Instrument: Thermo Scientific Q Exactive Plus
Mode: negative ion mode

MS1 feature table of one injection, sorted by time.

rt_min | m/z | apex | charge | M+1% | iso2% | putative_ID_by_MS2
0.85 | 216.0519 | 2.5e6 | - | - | - |
0.85 | 335.0631 | 2.4e6 | - | - | - | C12H15O11-
0.85 | 204.0882 | 2.4e6 | - | - | - |
0.85 | 503.1993 | 2.3e6 | - | - | - |
0.85 | 445.1575 | 2.3e6 | - | - | - |
0.85 | 267.0734 | 2.2e6 | - | - | - |
0.85 | 305.0887 | 2.1e6 | - | - | - |
0.85 | 323.0991 | 2.1e6 | - | - | - |
0.85 | 495.1845 | 2.0e6 | - | - | - |
0.85 | 307.0439 | 1.9e6 | - | - | - |
0.85 | 260.0783 | 1.5e6 | - | - | - |
0.85 | 369.1048 | 1.4e6 | - | - | - |
0.85 | 116.0719 | 1.4e6 | - | - | - |
0.85 | 221.0672 | 1.3e6 | - | - | - |
0.85 | 289.0686 | 1.3e6 | - | - | - |
0.85 | 665.2525 | 1.3e6 | - | - | - |
0.85 | 169.0180 | 1.3e6 | - | - | - |
0.85 | 194.0134 | 1.2e6 | - | - | - |
0.85 | 215.1044 | 1.2e6 | - | - | - |
0.85 | 249.0622 | 1.1e6 | - | - | - |
0.85 | 214.0184 | 1.1e6 | - | - | - |
0.85 | 311.0991 | 1.1e6 | - | - | - |
0.85 | 247.0466 | 1.1e6 | - | - | - |
0.85 | 272.0783 | 1.1e6 | - | - | - |
0.85 | 201.0886 | 1.1e6 | - | - | - |
0.85 | 303.0731 | 1.1e6 | - | - | - |
0.85 | 259.1306 | 1.1e6 | - | - | - |
0.85 | 261.0624 | 1.1e6 | - | - | - |
0.85 | 283.1041 | 1.0e6 | - | - | - |
0.86 | 188.0569 | 4.3e6 | 1 | 7 | - | N-acetyl-dl-glutamic acid, C7H11NO5 [M-H]-
0.86 | 182.0463 | 2.5e6 | - | - | - |
0.86 | 103.0039 | 1.4e6 | - | - | - |
0.86 | 321.0835 | 1.4e6 | - | - | - | C12H17O10-
0.86 | 215.0567 | 1.4e6 | - | - | - |
0.89 | 87.0088 | 2.4e6 | - | - | - |
0.90 | 175.0251 | 9.3e7 | 1 | 6 | 1 | C6H7O6-
0.90 | 157.0145 | 1.7e7 | 1 | 6 | - |
0.90 | 133.0508 | 2.2e6 | - | - | - |
0.90 | 287.0779 | 1.5e6 | - | - | - |
0.91 | 161.0459 | 6.1e6 | 1 | 6 | - | C6H9O5-
0.91 | 200.0569 | 1.5e6 | - | - | - |
0.93 | 130.0876 | 3.5e6 | 1 | 5 | - |
0.93 | 163.0616 | 1.2e6 | - | - | - |
0.94 | 117.0195 | 1.1e8 | 1 | 5 | 1 |
0.94 | 125.0359 | 1.7e6 | 1 | 6 | - |
0.95 | 273.0025 | 3.5e6 | 1 | 8 | 8 |
0.95 | 99.0090 | 2.2e6 | - | - | - | C4H3O3-
1.05 | 164.0721 | 1.9e6 | 1 | 9 | - |
1.07 | 146.0462 | 2.7e6 | - | - | - | C5H9NO4 [M-H]-
1.22 | 88.9882 | 1.1e6 | - | - | - |
1.24 | 133.0145 | 2.1e7 | - | - | - |
1.26 | 88.9882 | 1.7e6 | - | - | - |
1.27 | 151.0264 | 1.3e8 | 1 | 6 | - |
1.27 | 135.0315 | 3.7e7 | 1 | 5 | 1 |
1.27 | 111.0202 | 2.4e7 | 1 | 4 | 2 |
1.27 | 174.0411 | 1.9e7 | 1 | 6 | - |
1.27 | 202.0726 | 1.8e7 | 1 | 8 | - |
1.27 | 147.0302 | 1.3e7 | 1 | 5 | - | C5H7O5-
1.27 | 148.0442 | 1.0e7 | 1 | 4 | 6 |
1.27 | 155.0101 | 6.1e6 | 1 | 6 | - |
1.27 | 89.0246 | 5.6e6 | 1 | 3 | - |
1.27 | 161.0459 | 5.4e6 | 1 | 6 | - |
1.27 | 191.0202 | 5.1e6 | 1 | 5 | 3 | Citric acid, C6H8O7 [M-H]-
1.27 | 243.0628 | 5.0e6 | 1 | 10 | 12 |
1.27 | 290.0888 | 4.9e6 | 1 | 13 | - | C11H16NO8-
1.27 | 122.0250 | 4.8e6 | 1 | 7 | - |
1.27 | 128.0356 | 4.1e6 | 1 | 5 | - |
1.27 | 204.0882 | 3.8e6 | 1 | 10 | - |
1.27 | 172.0620 | 3.5e6 | - | - | - |
1.27 | 216.0518 | 3.4e6 | 1 | 10 | - |
1.27 | 292.1044 | 2.4e6 | 1 | 13 | - |
1.27 | 186.0412 | 2.4e6 | 1 | 6 | - | C7H8NO5-
1.27 | 354.1062 | 2.3e6 | - | - | - |
1.27 | 251.0778 | 2.1e6 | 1 | 10 | - | C9H15O8-
1.27 | 289.0684 | 2.0e6 | 1 | 12 | 24 |
1.27 | 169.0180 | 2.0e6 | - | - | - |
1.27 | 189.0409 | 1.9e6 | - | - | - |
1.27 | 138.0200 | 1.9e6 | - | - | - | C6H4NO3-
1.27 | 129.0196 | 1.9e6 | - | - | - |
1.27 | 103.0038 | 1.7e6 | - | - | - |
1.27 | 152.0236 | 1.7e6 | - | - | - |
1.27 | 307.0439 | 1.6e6 | - | - | - |
1.27 | 215.0567 | 1.6e6 | 1 | 8 | 20 |
1.27 | 194.0133 | 1.6e6 | - | - | - | C5H8NO5S-
1.27 | 207.0515 | 1.4e6 | - | - | - |
1.27 | 229.0834 | 1.4e6 | - | - | - |
1.27 | 260.0782 | 1.4e6 | - | - | - | C10H14NO7-
1.27 | 303.0602 | 1.4e6 | - | - | - |
1.27 | 445.1572 | 1.3e6 | 1 | 17 | - | C16H29O14-
1.27 | 323.0990 | 1.3e6 | 1 | 10 | - | C12H19O10-
1.27 | 159.0302 | 1.2e6 | - | - | - |
1.27 | 167.0214 | 1.2e6 | - | - | - |
1.27 | 305.0886 | 1.2e6 | 1 | 11 | - |
1.27 | 283.1041 | 1.2e6 | - | - | - |
1.27 | 145.0146 | 1.2e6 | - | - | - |
1.27 | 369.1046 | 1.2e6 | 1 | 13 | - |
1.27 | 191.0566 | 1.1e6 | - | - | - |
1.27 | 160.0619 | 1.1e6 | - | - | - |
1.28 | 133.0509 | 4.8e6 | - | - | - |
1.28 | 177.0409 | 3.2e6 | 1 | 7 | 2 |
1.28 | 243.0991 | 1.5e6 | 1 | 11 | - |
1.28 | 215.1043 | 1.4e6 | - | - | - |
1.32 | 188.0569 | 1.1e7 | 1 | 7 | 1 |
1.32 | 173.0823 | 1.2e6 | 1 | 8 | - |
1.34 | 205.0358 | 1.3e6 | 1 | 9 | - | C7H9O7-
1.36 | 180.0670 | 5.0e7 | 1 | 9 | - |
1.36 | 245.1148 | 4.8e6 | 1 | 10 | - | C10H17N2O5-
1.36 | 203.1043 | 1.8e6 | 1 | 8 | - |
1.36 | 231.1355 | 1.7e6 | 1 | 10 | - |
1.36 | 361.1414 | 1.4e6 | 1 | 18 | - | C18H21N2O6-
1.37 | 164.0721 | 1.3e6 | 1 | 10 | - |
1.39 | 161.0459 | 3.5e6 | 1 | 6 | - | C6H9O5-
1.39 | 118.0229 | 1.6e6 | - | - | - |
1.41 | 495.1843 | 2.1e6 | 1 | 21 | 5 | C19H31N2O13-
1.42 | 142.0513 | 1.4e6 | 1 | 5 | - |
1.43 | 115.0040 | 5.5e6 | 1 | 4 | 4 |
1.43 | 187.1093 | 1.1e6 | 1 | 10 | - | C8H15N2O3-
1.44 | 244.1309 | 1.0e6 | 1 | 10 | - | C10H18N3O4-
1.45 | 175.0252 | 8.4e7 | 1 | 7 | 1 |
1.47 | 157.0146 | 1.5e7 | 1 | 6 | 1 |
1.47 | 292.1045 | 6.2e6 | 1 | 12 | 2 |
1.47 | 89.0246 | 1.7e6 | - | - | - |
1.48 | 117.0195 | 1.5e8 | 1 | 4 | 1 |
1.48 | 99.0090 | 3.0e6 | 1 | 4 | - |
1.52 | 173.0936 | 1.6e6 | 1 | 8 | - |
1.54 | 103.0403 | 1.7e6 | 1 | 4 | - |
1.58 | 245.1149 | 4.2e6 | 1 | 10 | 1 | C10H17N2O5-
1.60 | 130.0876 | 9.5e6 | 1 | 6 | - |
1.60 | 269.0675 | 1.2e6 | 1 | 13 | - |
1.60 | 188.0570 | 1.2e6 | 1 | 7 | - | C7H10NO5-
1.60 | 147.0667 | 1.1e6 | 1 | 7 | - |
1.62 | 259.1307 | 2.0e6 | 1 | 12 | - |
1.62 | 161.0460 | 1.7e6 | 1 | 5 | 4 | C6H9O5-
1.63 | 218.1041 | 1.1e6 | 1 | 9 | - | pantothenic acid, C9H17NO5 [M-H]-
1.65 | 125.0360 | 7.9e6 | 1 | 5 | 1 |
1.72 | 180.0533 | 1.8e6 | 1 | 6 | - |
1.73 | 251.0793 | 2.6e6 | 1 | 10 | 1 |
1.74 | 182.0465 | 1.9e6 | 1 | 8 | - |
1.80 | 103.0403 | 1.2e6 | 1 | 4 | - |
1.88 | 159.0668 | 1.2e6 | - | - | - |
1.90 | 267.0743 | 2.2e6 | 1 | 10 | - | C10H11N4O5-
1.93 | 159.0667 | 2.0e6 | 1 | 6 | 1 |
2.11 | 131.0353 | 3.5e6 | - | - | - |
2.11 | 147.0667 | 1.1e6 | 1 | 6 | - |
2.15 | 131.0352 | 5.8e6 | - | - | - |
2.20 | 131.0353 | 9.3e6 | 1 | 6 | 1 |
2.31 | 503.1992 | 1.3e6 | 1 | 21 | - |
2.39 | 164.0721 | 3.1e6 | - | - | - |
2.39 | 165.0422 | 1.6e6 | - | - | - |
2.48 | 115.0403 | 1.6e6 | 1 | 5 | - |
2.49 | 164.0721 | 9.2e6 | - | - | - | C9H10NO2-
2.55 | 117.0559 | 1.3e6 | 1 | 5 | - |
2.61 | 164.0721 | 1.8e7 | 1 | 10 | - | C9H10NO2-
2.61 | 241.0835 | 1.4e6 | 1 | 11 | 2 |
2.62 | 287.0890 | 2.5e6 | 1 | 13 | - | C11H15N2O7-
2.63 | 304.0792 | 2.1e6 | 1 | 11 | 2 |
2.68 | 164.0720 | 2.9e7 | 1 | 10 | - |
2.75 | 217.1198 | 1.1e6 | 1 | 10 | - | C9H17N2O4-
3.00 | 201.1249 | 1.2e6 | 1 | 10 | - | C9H17N2O3-
3.08 | 131.0351 | 3.2e6 | 1 | 5 | 1 |
3.22 | 187.1091 | 3.2e6 | 1 | 9 | 1 |
3.38 | 259.1303 | 2.3e6 | 1 | 12 | 1 | C11H19N2O5-
3.40 | 281.0995 | 1.1e6 | 1 | 9 | 2 | C9H17N2O8-
3.41 | 218.1037 | 8.8e6 | 1 | 10 | 1 |
3.69 | 187.1091 | 3.3e6 | 1 | 9 | - |
3.89 | 206.0462 | 2.9e6 | 1 | 11 | 1 |
3.91 | 259.1302 | 2.2e6 | 1 | 12 | - | C11H19N2O5-
3.94 | 277.1197 | 1.1e6 | 1 | 15 | - |
4.01 | 216.0881 | 1.5e6 | 1 | 9 | 1 |
4.09 | 253.1199 | 1.2e6 | 1 | 13 | 1 | C12H17N2O4-
4.17 | 145.0508 | 3.4e6 | - | - | - | C6H9O4-
4.34 | 269.0669 | 4.7e6 | 1 | 13 | - | C12H13O7-
4.39 | 229.1560 | 2.4e6 | 1 | 12 | 1 | C11H21N2O3-
4.40 | 145.0507 | 2.4e6 | 1 | 6 | 1 | C6H9O4-
4.41 | 254.0673 | 3.0e6 | 1 | 11 | 1 |
4.49 | 221.0934 | 1.9e6 | 1 | 12 | - |
4.49 | 158.0824 | 1.2e6 | 1 | 7 | - |
4.53 | 203.0829 | 2.1e7 | 1 | 12 | - |
4.53 | 407.1727 | 1.7e6 | 1 | 26 | 3 |
4.55 | 251.1140 | 2.4e6 | 1 | 9 | - |
4.56 | 181.0510 | 1.6e6 | 1 | 9 | - |
4.57 | 227.1405 | 3.4e6 | 1 | 12 | 1 |
4.68 | 253.0833 | 1.7e6 | 1 | 11 | - |
4.71 | 259.1302 | 1.4e6 | 1 | 12 | - | C11H19N2O5-
4.75 | 190.0547 | 1.4e6 | 1 | 7 | 4 |
4.81 | 94.0299 | 1.2e6 | - | - | - |
4.86 | 138.0197 | 3.0e6 | 1 | 6 | 1 |
4.86 | 94.0299 | 2.4e6 | 1 | 5 | - |
4.90 | 209.0933 | 4.6e6 | 1 | 11 | 1 | C10H13N2O3-
4.91 | 181.0508 | 3.9e6 | 1 | 9 | 1 |
4.91 | 137.0608 | 3.6e6 | 1 | 9 | - |
4.97 | 129.0558 | 7.2e6 | 1 | 6 | 1 |
5.04 | 216.1243 | 1.4e6 | 1 | 10 | - |
5.07 | 145.0507 | 1.3e6 | 1 | 6 | 1 |
5.13 | 295.1400 | 2.4e6 | 1 | 13 | 2 |
5.29 | 243.1717 | 1.5e6 | 1 | 13 | - |
5.33 | 267.0988 | 2.6e6 | 1 | 12 | 1 |
5.33 | 206.0461 | 2.1e6 | 1 | 11 | - |
5.40 | 181.0509 | 1.9e6 | 1 | 10 | - |
5.48 | 165.0194 | 1.6e6 | - | - | - |
